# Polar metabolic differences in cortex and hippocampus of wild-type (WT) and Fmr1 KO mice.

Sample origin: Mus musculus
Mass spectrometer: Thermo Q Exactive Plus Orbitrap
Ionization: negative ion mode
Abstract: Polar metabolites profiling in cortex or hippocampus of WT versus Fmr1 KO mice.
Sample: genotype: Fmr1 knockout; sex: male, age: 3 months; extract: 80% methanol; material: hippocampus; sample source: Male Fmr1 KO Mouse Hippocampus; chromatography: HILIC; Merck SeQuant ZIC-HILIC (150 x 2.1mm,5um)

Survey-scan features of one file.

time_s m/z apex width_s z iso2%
601 454.839 4.3e4 13 - -
601 662.990 4.0e4 13 - -
601 280.013 3.9e4 4 - -
601 83.012 3.5e4 6 - -
601 435.055 3.2e4 16 - -
602 311.169 3.2e5 19 1 7
602 263.475 2.0e5 17 - -
602 339.200 1.7e5 20 - -
602 394.846 1.2e5 10 - -
602 312.978 9.0e4 12 - -
602 387.010 8.5e4 13 - -
602 308.924 7.8e4 10 - -
602 404.999 7.2e4 16 - -
602 113.023 5.7e4 30 - -
602 137.033 5.5e4 6 - -
602 164.115 5.4e4 6 - -
602 336.887 5.3e4 22 - -
602 189.003 4.7e4 17 - -
602 110.999 4.4e4 9 - -
602 330.050 3.3e4 11 - -
603 337.078 8.3e4 16 - -
604 325.184 3.2e5 20 - -
604 316.954 1.9e5 10 1 -
604 279.567 1.5e5 13 - -
604 335.879 6.5e4 12 - -
604 417.021 6.1e4 11 - -
604 368.999 4.7e4 11 - -
604 225.984 4.4e4 11 - -
604 127.050 3.3e4 7 - -
604 255.913 1.2e5 10 - -
604 315.958 5.4e4 9 - -
604 661.074 5.3e4 22 1 -
604 434.851 3.4e4 23 - -
605 107.035 2.0e5 6 - -
605 299.015 2.0e5 17 - -
605 356.999 1.9e5 47 - -
605 132.056 1.5e5 6 - -
605 145.050 1.4e5 6 - -
605 296.869 1.3e5 13 - -
605 297.153 1.3e5 19 1 -
605 141.018 1.2e5 19 - -
605 398.956 9.8e4 10 - -
605 134.035 9.1e4 6 - -
605 326.935 9.0e4 10 - -
605 314.065 7.9e4 14 - -
605 91.029 7.9e4 6 - -
605 148.051 7.9e4 6 - -
605 238.899 7.5e4 10 - -
605 120.055 6.9e4 6 - -
605 362.996 6.7e4 11 - -
605 105.045 6.5e4 7 - -
605 176.943 6.3e4 10 - -
605 256.910 5.7e4 11 - -
605 163.061 5.3e4 7 - -
605 312.464 4.9e4 10 - -
605 226.996 4.3e4 10 - -
605 356.862 4.2e4 14 - -
605 340.203 3.7e4 20 - -
605 123.055 3.7e4 7 - -
605 211.001 3.6e4 23 - -
605 459.031 3.6e4 9 - -
605 264.952 3.6e4 17 - -
605 315.879 3.4e4 10 - -
605 110.974 3.3e4 7 - -
605 314.880 3.0e5 11 - -
605 237.902 7.7e4 11 - -
605 278.036 7.6e4 10 - -
605 379.069 4.9e4 14 - -
605 256.917 4.2e4 11 - -
605 374.847 3.9e4 11 - -
605 545.968 3.6e4 26 - -
605 308.978 3.6e4 17 - -
607 96.008 2.4e5 6 - -
607 323.029 2.0e5 16 - -
607 201.037 1.7e5 17 - -
607 329.021 1.6e5 11 - -
607 300.979 1.5e5 7 - -
607 99.007 1.1e5 20 - -
607 284.023 7.7e4 8 1 -
607 175.946 7.6e4 11 - -
607 145.061 6.1e4 33 - -
607 97.028 6.0e4 13 - -
607 156.935 5.9e4 13 - -
607 205.052 5.5e4 16 - -
607 282.522 4.2e4 13 - -
607 429.020 3.9e4 13 - -
607 399.041 3.5e4 9 - -
607 228.957 3.3e4 7 - -
607 357.071 2.2e5 14 1 -
607 285.019 2.1e5 11 - -
607 317.099 1.4e5 14 1 -
607 328.937 7.2e4 20 - -
607 623.134 4.1e4 13 - -
608 136.032 2.8e5 24 - -
608 652.047 1.9e5 26 - -
608 325.520 1.9e5 16 - -
608 75.007 1.8e5 27 - -
608 359.120 1.7e5 10 1 -
608 219.036 1.1e5 16 - -
608 96.976 8.8e4 11 - -
608 397.079 7.8e4 9 - -
608 159.029 7.1e4 17 - -
608 540.994 6.0e4 14 - -
608 404.053 5.8e4 16 - -
608 643.026 5.5e4 6 - -
608 193.035 5.1e4 16 - -
608 139.006 4.3e4 9 - -
608 155.107 4.2e4 7 - -
608 280.068 4.1e4 13 - -
608 298.046 3.9e4 12 - -
608 220.178 3.8e4 19 - -
608 323.068 3.6e4 10 - -
608 609.088 3.6e4 10 - -
608 272.000 3.1e5 14 1 -
608 367.105 1.8e5 9 1 -
608 565.002 1.0e5 13 - -
608 593.124 7.6e4 7 - -
608 529.956 7.2e4 16 - -
608 390.955 6.5e4 12 - -
608 361.007 3.6e4 14 - -
609 234.913 2.4e5 13 - -
609 189.051 1.9e5 17 - -
609 282.020 1.9e5 17 - -
609 503.092 1.8e5 13 1 -
609 252.924 1.3e5 13 - -
609 80.964 9.5e4 63 - -
609 283.030 7.7e4 13 - -
609 587.030 6.8e4 15 - -
609 312.891 5.0e4 13 - -
609 263.976 4.7e4 9 - -
609 366.109 4.5e4 9 - -
609 246.968 3.6e4 11 - -
610 323.079 7.2e4 15 - -
610 653.050 4.3e4 32 - -
611 170.996 1.8e5 40 - -
611 236.988 8.7e4 20 - -
611 225.061 8.4e4 14 - -
611 182.045 7.5e4 27 - -
611 303.060 6.9e4 26 - -
611 235.013 6.6e4 11 - -
611 221.012 4.9e4 11 - -
611 154.061 4.9e4 9 - -
611 93.016 4.0e4 64 - -
611 324.919 3.5e4 13 - -
611 394.067 2.7e5 13 - -
611 303.101 1.6e5 26 - -
611 685.007 5.9e4 19 - -
611 444.091 5.8e4 15 - -
612 425.006 1.3e5 26 - -
612 576.090 1.2e5 11 1 -
612 601.244 8.5e4 31 - -
612 137.033 6.9e4 17 - -
612 373.035 6.8e4 10 - -
612 616.263 6.4e4 28 - -
612 306.091 6.3e4 23 - -
613 349.054 6.6e4 17 - -
613 289.115 6.2e4 18 - -
613 668.148 4.2e4 14 - -
614 629.275 2.1e5 30 1 -
614 226.035 1.6e5 27 - -
614 742.069 1.3e5 24 1 -
614 286.070 8.8e4 27 - -
614 345.040 7.4e4 26 - -
614 75.771 5.6e4 27 - -
614 579.987 5.1e4 11 - -
614 533.103 4.9e4 17 - -
614 423.022 3.9e4 23 - -
614 388.966 3.4e4 4 - -
614 460.028 1.5e5 20 - -
614 643.291 1.1e5 20 - -
614 440.028 7.6e4 15 - -
614 309.506 5.4e4 13 - -
614 306.908 5.3e4 39 - -
614 465.150 5.1e4 14 - -
615 461.027 3.0e5 27 1 -
615 152.985 2.8e5 19 - -
615 262.963 1.2e5 19 - -
615 241.083 1.0e5 26 - -
615 393.008 1.0e5 16 - -
615 400.993 3.6e4 16 - -
615 285.089 8.7e4 26 - -
615 620.021 5.8e4 24 - -
615 362.074 4.9e4 14 - -
617 536.069 1.5e5 16 1 -
617 282.084 1.2e5 17 - -
617 303.139 4.3e4 13 - -
617 152.001 4.2e4 17 - -
617 644.294 3.9e4 29 - -
618 482.010 1.3e5 20 - -
618 185.988 1.0e5 32 - -
618 519.994 5.1e4 20 1 -
619 180.521 2.5e5 19 2 -
619 130.032 2.2e5 13 - -
619 615.260 2.0e5 30 - -
619 384.033 1.3e5 15 - -
619 182.996 1.2e5 22 - -
619 481.050 7.4e4 20 - -
620 681.073 4.8e4 22 - -
621 725.110 9.5e4 16 1 -
621 147.048 4.1e4 23 - -
